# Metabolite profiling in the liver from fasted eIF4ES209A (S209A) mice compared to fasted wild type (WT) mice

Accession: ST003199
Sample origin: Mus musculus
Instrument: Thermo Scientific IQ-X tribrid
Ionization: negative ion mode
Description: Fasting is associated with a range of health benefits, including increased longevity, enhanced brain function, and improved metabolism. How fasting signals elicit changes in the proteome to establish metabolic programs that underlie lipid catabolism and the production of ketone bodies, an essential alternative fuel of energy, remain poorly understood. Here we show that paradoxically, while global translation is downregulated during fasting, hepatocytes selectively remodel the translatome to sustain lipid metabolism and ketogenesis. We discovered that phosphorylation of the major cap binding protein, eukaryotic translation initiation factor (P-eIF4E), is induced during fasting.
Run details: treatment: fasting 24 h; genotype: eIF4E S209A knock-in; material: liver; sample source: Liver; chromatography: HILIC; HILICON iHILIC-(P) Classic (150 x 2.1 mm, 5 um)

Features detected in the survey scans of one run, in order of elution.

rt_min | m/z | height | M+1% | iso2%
3.07 | 103.999 | 2.2e4 | - | -
3.07 | 189.077 | 2.1e4 | - | -
3.07 | 206.047 | 2.1e4 | - | -
3.07 | 175.098 | 2.0e4 | - | -
3.07 | 328.155 | 2.0e4 | - | -
3.07 | 418.187 | 2.0e4 | - | -
3.07 | 418.165 | 2.0e4 | - | -
3.07 | 327.233 | 2.0e4 | - | -
3.07 | 239.093 | 1.9e4 | - | -
3.07 | 381.203 | 1.9e4 | - | -
3.07 | 213.088 | 1.9e4 | - | -
3.07 | 132.018 | 1.9e4 | - | -
3.07 | 149.987 | 1.8e4 | - | -
3.07 | 122.025 | 1.8e4 | - | -
3.07 | 145.014 | 1.8e4 | - | -
3.07 | 237.062 | 1.8e4 | - | -
3.07 | 116.072 | 1.7e4 | - | -
3.07 | 93.019 | 1.7e4 | - | -
3.07 | 306.029 | 1.7e4 | - | -
3.07 | 111.938 | 1.7e4 | - | -
3.07 | 399.181 | 1.6e4 | - | -
3.07 | 284.268 | 1.6e4 | - | -
3.07 | 154.051 | 1.6e4 | - | -
3.07 | 185.057 | 1.6e4 | - | -
3.07 | 894.585 | 1.6e4 | - | -
3.07 | 118.993 | 1.4e4 | - | -
3.07 | 136.949 | 1.4e4 | - | -
3.07 | 269.103 | 1.4e4 | - | -
3.07 | 326.197 | 1.4e4 | - | -
3.10 | 232.119 | 1.9e5 | 11 | -
3.10 | 253.087 | 1.6e5 | 7 | -
3.10 | 169.098 | 1.6e5 | - | -
3.10 | 85.030 | 1.6e5 | - | -
3.10 | 602.312 | 1.4e5 | 29 | -
3.10 | 74.991 | 1.1e5 | - | -
3.10 | 393.188 | 8.9e4 | 15 | -
3.10 | 102.056 | 7.6e4 | - | -
3.10 | 256.236 | 6.0e4 | - | -
3.10 | 248.973 | 5.8e4 | - | -
3.10 | 221.030 | 5.2e4 | - | -
3.10 | 161.046 | 4.9e4 | - | -
3.10 | 216.015 | 4.7e4 | - | -
3.10 | 200.056 | 4.5e4 | - | -
3.10 | 264.001 | 4.5e4 | - | -
3.10 | 469.161 | 4.5e4 | - | -
3.10 | 212.075 | 4.1e4 | - | -
3.10 | 471.122 | 4.0e4 | - | -
3.10 | 179.056 | 3.9e4 | - | -
3.10 | 270.073 | 3.9e4 | - | -
3.10 | 116.960 | 3.4e4 | - | -
3.10 | 756.183 | 3.4e4 | 24 | -
3.10 | 219.045 | 3.3e4 | - | -
3.10 | 156.067 | 3.2e4 | - | -
3.10 | 147.030 | 3.0e4 | - | -
3.10 | 219.176 | 3.0e4 | - | -
3.10 | 135.971 | 2.9e4 | - | -
3.10 | 187.061 | 2.9e4 | - | -
3.10 | 158.082 | 2.8e4 | - | -
3.10 | 139.938 | 2.8e4 | - | -
3.10 | 460.176 | 2.6e4 | - | -
3.10 | 78.959 | 2.6e4 | - | -
3.10 | 303.233 | 2.4e4 | - | -
3.10 | 95.025 | 2.3e4 | - | -
3.10 | 379.213 | 2.1e4 | - | -
3.10 | 280.236 | 2.1e4 | - | -
3.10 | 231.062 | 1.9e4 | - | -
3.10 | 277.120 | 1.9e4 | - | -
3.10 | 114.902 | 1.9e4 | - | -
3.10 | 346.056 | 1.8e4 | - | -
3.10 | 109.041 | 1.8e4 | - | -
3.10 | 136.943 | 1.7e4 | - | -
3.10 | 269.140 | 1.7e4 | - | -
3.10 | 351.218 | 1.7e4 | - | -
3.10 | 214.012 | 1.6e4 | - | -
3.10 | 94.030 | 1.6e4 | - | -
3.10 | 271.040 | 1.6e4 | - | -
3.10 | 92.025 | 1.6e4 | - | -
3.10 | 171.139 | 1.5e4 | - | -
3.10 | 641.091 | 1.5e4 | - | -
3.10 | 149.046 | 1.5e4 | - | -
3.10 | 210.150 | 1.4e4 | - | -
3.10 | 173.009 | 1.4e4 | - | -
3.12 | 210.089 | 8.2e4 | 12 | -
3.12 | 167.017 | 4.2e4 | - | -
3.12 | 394.093 | 3.2e4 | - | -
3.12 | 363.178 | 3.0e4 | - | -
3.12 | 133.051 | 1.8e4 | - | -
3.12 | 382.129 | 1.7e4 | - | -
3.15 | 114.936 | 2.0e5 | - | -
3.15 | 300.652 | 9.7e4 | 30 | -
3.15 | 356.029 | 7.4e4 | 13 | -
3.15 | 100.986 | 4.7e4 | - | -
3.15 | 188.000 | 4.7e4 | - | -
3.15 | 244.130 | 3.0e4 | - | -
3.15 | 106.981 | 2.4e4 | - | -
3.15 | 84.009 | 2.0e4 | - | -
3.15 | 560.213 | 1.8e4 | - | -
3.15 | 114.056 | 1.8e4 | - | -
3.15 | 146.028 | 1.7e4 | - | -
3.15 | 77.015 | 1.6e4 | - | -
3.15 | 343.130 | 1.5e4 | - | -
3.17 | 377.106 | 1.4e5 | 15 | 8
3.17 | 355.025 | 8.4e4 | - | -
3.17 | 79.957 | 6.0e4 | - | -
3.17 | 358.045 | 5.4e4 | - | -
3.17 | 157.087 | 4.0e4 | - | -
3.17 | 295.228 | 3.9e4 | 17 | -
3.17 | 265.943 | 3.5e4 | - | -
3.17 | 290.063 | 2.9e4 | - | -
3.17 | 147.066 | 2.8e4 | - | -
3.17 | 281.090 | 2.1e4 | - | -
3.17 | 370.999 | 1.8e4 | - | -
3.17 | 148.008 | 1.6e4 | - | -
3.20 | 316.739 | 2.0e5 | - | -
3.20 | 215.838 | 1.8e5 | - | -
3.20 | 236.005 | 1.4e5 | - | -
3.20 | 318.737 | 1.0e5 | - | -
3.20 | 333.043 | 9.0e4 | - | -
3.20 | 194.049 | 8.4e4 | - | -
3.20 | 217.836 | 8.2e4 | - | -
3.20 | 71.014 | 7.0e4 | - | -
3.20 | 167.017 | 6.1e4 | - | -
3.20 | 224.804 | 3.0e4 | - | -
3.20 | 226.830 | 2.4e4 | - | -
3.20 | 231.099 | 2.0e4 | - | -
3.20 | 124.007 | 1.9e4 | - | -
3.20 | 185.112 | 1.4e4 | - | -
3.20 | 481.161 | 1.4e4 | - | -
3.22 | 104.043 | 1.5e5 | - | -
3.22 | 101.061 | 1.5e5 | - | -
3.22 | 146.926 | 1.1e5 | - | -
3.22 | 273.076 | 7.0e4 | - | -
3.22 | 250.996 | 5.3e4 | - | -
3.22 | 171.052 | 5.2e4 | - | -
3.22 | 399.144 | 2.8e4 | - | -
3.22 | 226.801 | 2.6e4 | - | -
3.22 | 161.914 | 2.3e4 | - | -
3.22 | 304.770 | 2.2e4 | - | -
3.22 | 306.769 | 2.0e4 | - | -
3.22 | 162.023 | 1.5e4 | - | -
3.25 | 281.099 | 2.1e5 | 10 | -
3.25 | 88.040 | 2.0e5 | - | -
3.25 | 314.136 | 4.6e4 | - | -
3.25 | 112.015 | 4.6e4 | - | -
3.25 | 385.129 | 4.1e4 | - | -
3.25 | 173.093 | 3.8e4 | - | -
3.25 | 219.088 | 3.8e4 | 14 | -
3.25 | 146.966 | 3.7e4 | - | -
3.25 | 272.096 | 3.3e4 | - | -
3.25 | 96.020 | 3.0e4 | - | -
3.25 | 257.078 | 2.6e4 | - | -
3.25 | 227.129 | 2.4e4 | - | -
3.25 | 240.100 | 2.2e4 | - | -
3.25 | 111.000 | 2.1e4 | - | -
3.27 | 210.044 | 1.6e5 | - | -
3.27 | 145.051 | 6.9e4 | - | -
3.27 | 243.115 | 3.4e4 | 32 | -
3.30 | 102.764 | 1.6e4 | - | -
3.30 | 277.057 | 1.5e4 | - | -
3.37 | 104.046 | 3.3e4 | - | -
3.37 | 214.077 | 2.2e4 | - | -
3.37 | 429.191 | 1.8e4 | - | -
3.37 | 103.317 | 1.8e4 | - | -
3.40 | 215.073 | 8.4e4 | 8 | -
3.40 | 196.028 | 8.0e4 | - | -
3.40 | 437.214 | 2.7e4 | 25 | -
3.40 | 201.088 | 2.7e4 | - | -
3.47 | 200.061 | 4.4e4 | 6 | 36
3.50 | 201.058 | 2.0e5 | 8 | -
3.50 | 251.079 | 1.5e4 | - | -
3.55 | 238.087 | 5.6e4 | - | -
3.57 | 91.029 | 2.1e5 | - | -
3.57 | 296.617 | 2.3e4 | - | -
3.57 | 584.357 | 2.2e4 | - | -
3.60 | 249.063 | 1.7e5 | 13 | -
3.60 | 169.062 | 2.3e4 | - | -
3.62 | 114.936 | 3.7e4 | - | -
3.64 | 89.030 | 7.1e4 | - | -
3.64 | 89.019 | 3.4e4 | - | -
3.67 | 186.046 | 1.3e5 | 9 | 32
3.67 | 255.089 | 8.1e4 | 11 | -
3.67 | 243.968 | 2.4e4 | - | -
3.69 | 181.051 | 2.4e5 | 10 | -
3.69 | 300.112 | 3.5e4 | - | -
3.72 | 87.009 | 2.0e5 | - | -
3.72 | 71.014 | 9.4e4 | - | -
3.72 | 89.246 | 3.4e4 | - | -
3.72 | 88.803 | 3.2e4 | - | -
3.74 | 263.041 | 2.4e4 | - | -
3.74 | 408.119 | 2.1e4 | - | -
3.74 | 599.320 | 1.6e4 | - | -
3.74 | 293.033 | 1.5e4 | - | -
3.77 | 487.237 | 1.1e5 | 30 | -
3.77 | 154.026 | 6.9e4 | - | -
3.77 | 243.115 | 5.9e4 | 30 | -
3.77 | 165.005 | 4.9e4 | - | -
3.77 | 481.208 | 4.3e4 | 23 | -
3.77 | 198.029 | 3.5e4 | - | -
3.77 | 362.078 | 3.3e4 | - | -
3.77 | 364.107 | 2.4e4 | - | -
3.77 | 236.023 | 1.8e4 | - | -
3.79 | 305.118 | 6.2e4 | - | -
3.79 | 107.923 | 3.8e4 | - | -
3.82 | 205.065 | 2.4e5 | 7 | 5
3.82 | 217.036 | 1.6e5 | 8 | -
3.82 | 201.088 | 7.1e4 | - | -
3.82 | 404.150 | 6.3e4 | 20 | -
3.82 | 231.099 | 6.2e4 | - | -
3.82 | 174.077 | 5.0e4 | - | -
3.82 | 240.100 | 4.8e4 | 27 | -
3.82 | 253.131 | 4.7e4 | - | -
3.82 | 138.550 | 3.9e4 | - | -
3.82 | 203.104 | 3.3e4 | - | -
3.82 | 472.162 | 3.1e4 | - | -
3.82 | 147.066 | 2.9e4 | - | -
3.82 | 250.039 | 2.2e4 | - | -
3.82 | 230.104 | 2.1e4 | - | -
3.82 | 175.025 | 1.9e4 | - | -
3.82 | 375.131 | 1.7e4 | - | -
3.82 | 233.060 | 1.5e4 | - | -
3.82 | 154.051 | 1.4e4 | - | -
3.84 | 326.111 | 1.7e5 | 12 | -
3.84 | 87.045 | 1.3e5 | - | -
3.84 | 477.178 | 1.3e5 | 23 | -
3.84 | 244.131 | 1.2e5 | 10 | -
3.84 | 107.036 | 1.2e5 | - | -
3.84 | 288.072 | 9.8e4 | 14 | -
3.84 | 150.023 | 6.6e4 | - | -
3.84 | 312.095 | 6.2e4 | - | -
3.84 | 232.119 | 5.0e4 | - | -
3.84 | 555.169 | 4.3e4 | 29 | -
3.84 | 313.091 | 4.0e4 | - | -
3.84 | 370.137 | 3.7e4 | - | -
3.84 | 130.051 | 3.6e4 | - | -
3.84 | 354.142 | 3.4e4 | - | -
3.84 | 227.129 | 3.4e4 | - | -
3.84 | 296.617 | 3.3e4 | - | -
3.84 | 92.025 | 3.1e4 | - | -
3.84 | 366.015 | 3.0e4 | 21 | -
3.84 | 236.079 | 2.9e4 | - | -
3.84 | 173.021 | 2.8e4 | - | -
3.84 | 370.581 | 2.6e4 | - | -
3.84 | 364.067 | 2.4e4 | - | -
3.84 | 116.072 | 2.2e4 | - | -
3.84 | 113.061 | 2.1e4 | - | -
3.84 | 433.151 | 1.9e4 | - | -
3.84 | 243.081 | 1.6e4 | - | -
3.84 | 294.085 | 1.6e4 | - | -
3.84 | 304.046 | 1.4e4 | - | -
3.84 | 571.143 | 1.4e4 | - | -
3.86 | 164.072 | 7.2e4 | 9 | -
3.86 | 326.125 | 6.5e4 | 17 | -
3.86 | 399.100 | 4.5e4 | 15 | -
3.86 | 742.168 | 3.7e4 | 28 | -
3.86 | 437.087 | 3.5e4 | - | -
3.86 | 329.085 | 3.4e4 | - | -
3.86 | 249.008 | 3.4e4 | - | -
3.86 | 236.093 | 3.3e4 | - | -
3.86 | 331.078 | 3.1e4 | - | -
3.86 | 215.042 | 2.6e4 | - | -
3.86 | 199.073 | 2.3e4 | - | -
3.86 | 163.019 | 1.4e4 | - | -
3.89 | 140.986 | 9.7e4 | - | -
3.89 | 124.008 | 3.2e4 | - | -
3.89 | 541.173 | 3.1e4 | - | -
3.89 | 288.120 | 2.9e4 | - | -
3.89 | 441.188 | 2.2e4 | 27 | -
3.91 | 192.034 | 6.4e4 | - | -
3.91 | 269.067 | 3.9e4 | - | -
3.91 | 202.072 | 2.4e4 | - | -
3.91 | 466.135 | 1.8e4 | - | -
3.91 | 259.130 | 1.7e4 | - | -
3.91 | 255.099 | 1.4e4 | - | -
3.94 | 149.046 | 1.5e5 | 5 | -
3.94 | 223.040 | 1.1e5 | - | -
3.96 | 106.981 | 3.6e4 | - | -
3.96 | 153.002 | 2.8e4 | - | -
3.96 | 139.051 | 2.6e4 | - | -
3.99 | 112.041 | 4.7e4 | - | -
3.99 | 363.091 | 3.2e4 | - | -
3.99 | 151.995 | 2.8e4 | - | -
3.99 | 152.008 | 2.8e4 | - | -
3.99 | 502.172 | 1.5e4 | - | -
3.99 | 441.130 | 1.5e4 | - | -
4.01 | 184.073 | 4.3e4 | - | -
4.01 | 157.062 | 2.6e4 | - | -
4.01 | 762.364 | 2.5e4 | - | -
4.04 | 130.931 | 1.3e5 | - | -
4.04 | 599.321 | 7.0e4 | 31 | -
4.07 | 107.563 | 3.9e4 | - | -
4.07 | 175.098 | 3.7e4 | - | -
4.09 | 235.083 | 2.1e5 | 11 | -
4.09 | 349.162 | 1.8e5 | 14 | -
4.09 | 371.150 | 5.2e4 | - | -
4.09 | 117.056 | 4.7e4 | - | -
4.09 | 72.993 | 4.0e4 | - | -
4.09 | 172.062 | 3.2e4 | - | -
4.09 | 140.010 | 2.9e4 | - | -
4.09 | 185.046 | 2.6e4 | - | -
4.09 | 341.146 | 2.4e4 | - | -
4.09 | 165.063 | 2.3e4 | - | -
4.09 | 381.134 | 2.1e4 | - | -
4.09 | 427.158 | 2.1e4 | - | -
4.09 | 270.102 | 2.1e4 | - | -
4.09 | 683.299 | 2.1e4 | - | -
4.09 | 135.066 | 2.0e4 | - | -
4.09 | 187.061 | 2.0e4 | - | -
4.09 | 312.073 | 1.9e4 | - | -
4.09 | 346.056 | 1.8e4 | - | -
4.09 | 170.986 | 1.8e4 | - | -
4.09 | 222.063 | 1.7e4 | - | -
4.09 | 143.071 | 1.6e4 | - | -
4.09 | 145.051 | 1.6e4 | - | -
4.09 | 763.368 | 1.6e4 | - | -
4.09 | 127.077 | 1.5e4 | - | -
4.09 | 262.094 | 1.5e4 | - | -
4.09 | 173.009 | 1.4e4 | - | -
4.09 | 111.045 | 1.4e4 | - | -
4.12 | 255.233 | 2.2e5 | 18 | -
4.12 | 135.945 | 2.0e5 | - | -
4.12 | 237.125 | 1.6e5 | 14 | -
4.12 | 112.986 | 1.5e5 | - | -
4.12 | 121.041 | 1.2e5 | 7 | 10
4.12 | 114.936 | 1.2e5 | - | -
4.12 | 253.087 | 9.9e4 | 11 | -
4.12 | 132.930 | 8.8e4 | - | -
4.12 | 137.941 | 8.0e4 | - | -
4.12 | 134.895 | 6.7e4 | - | -
4.12 | 306.077 | 6.7e4 | 16 | -
4.12 | 74.991 | 6.4e4 | - | -
4.12 | 162.023 | 6.3e4 | - | -
4.12 | 99.009 | 6.3e4 | - | -
4.12 | 224.166 | 6.1e4 | - | -
4.12 | 116.935 | 6.1e4 | - | -
4.12 | 574.281 | 6.0e4 | 32 | -
4.12 | 279.233 | 5.7e4 | 22 | -
4.12 | 157.051 | 5.5e4 | - | -
4.12 | 239.140 | 5.5e4 | - | -
4.12 | 331.134 | 5.4e4 | - | -
4.12 | 425.111 | 5.0e4 | - | -
4.12 | 238.109 | 4.5e4 | - | -
4.12 | 146.926 | 4.5e4 | - | -
4.12 | 75.009 | 4.4e4 | - | -
4.12 | 142.051 | 4.4e4 | - | -
4.12 | 76.970 | 4.1e4 | - | -
4.12 | 216.015 | 4.1e4 | - | -
4.12 | 184.062 | 4.0e4 | - | -
4.12 | 283.265 | 4.0e4 | - | -
4.12 | 173.046 | 3.9e4 | - | -
4.12 | 157.124 | 3.7e4 | - | -
4.12 | 100.986 | 3.7e4 | - | -
4.12 | 396.072 | 3.6e4 | - | -
4.12 | 214.833 | 3.6e4 | - | -
4.12 | 286.637 | 3.5e4 | - | -
4.12 | 281.249 | 3.4e4 | - | -
4.12 | 154.088 | 3.3e4 | - | -
4.12 | 90.010 | 3.3e4 | - | -
4.12 | 248.974 | 3.3e4 | - | -
4.12 | 85.004 | 3.1e4 | - | -
4.12 | 212.835 | 3.1e4 | - | -
4.12 | 101.061 | 2.9e4 | - | -
4.12 | 115.077 | 2.9e4 | - | -
4.12 | 129.056 | 2.6e4 | - | -
4.12 | 212.075 | 2.6e4 | - | -
4.12 | 83.014 | 2.6e4 | - | -
4.12 | 296.094 | 2.5e4 | - | -
4.12 | 205.160 | 2.4e4 | - | -
4.12 | 267.197 | 2.3e4 | - | -
4.12 | 941.458 | 2.3e4 | - | -
4.12 | 225.114 | 2.2e4 | - | -
4.12 | 109.942 | 2.2e4 | - | -
4.12 | 229.072 | 2.1e4 | - | -
4.12 | 116.960 | 2.1e4 | - | -
4.12 | 309.171 | 2.1e4 | - | -
4.12 | 95.025 | 2.1e4 | - | -
4.12 | 219.176 | 2.0e4 | - | -
4.12 | 136.892 | 2.0e4 | - | -
4.12 | 92.022 | 2.0e4 | - | -
4.12 | 116.907 | 2.0e4 | - | -
4.12 | 199.061 | 1.9e4 | - | -
4.12 | 485.200 | 1.9e4 | - | -
4.12 | 155.035 | 1.9e4 | - | -
4.12 | 125.036 | 1.8e4 | - | -
4.12 | 144.067 | 1.8e4 | - | -
4.12 | 122.073 | 1.8e4 | - | -
4.12 | 105.936 | 1.8e4 | - | -
4.12 | 111.000 | 1.7e4 | - | -
4.12 | 122.025 | 1.6e4 | - | -
4.12 | 156.067 | 1.6e4 | - | -
4.12 | 93.019 | 1.6e4 | - | -
4.12 | 253.218 | 1.5e4 | - | -
4.12 | 241.072 | 1.5e4 | - | -
4.12 | 303.233 | 1.5e4 | - | -
4.12 | 157.087 | 1.4e4 | - | -
4.12 | 199.171 | 1.4e4 | - | -
4.12 | 216.831 | 1.4e4 | - | -
4.12 | 143.108 | 1.4e4 | - | -
4.12 | 127.051 | 1.4e4 | - | -
4.12 | 211.061 | 1.4e4 | - | -
4.12 | 397.224 | 1.4e4 | - | -
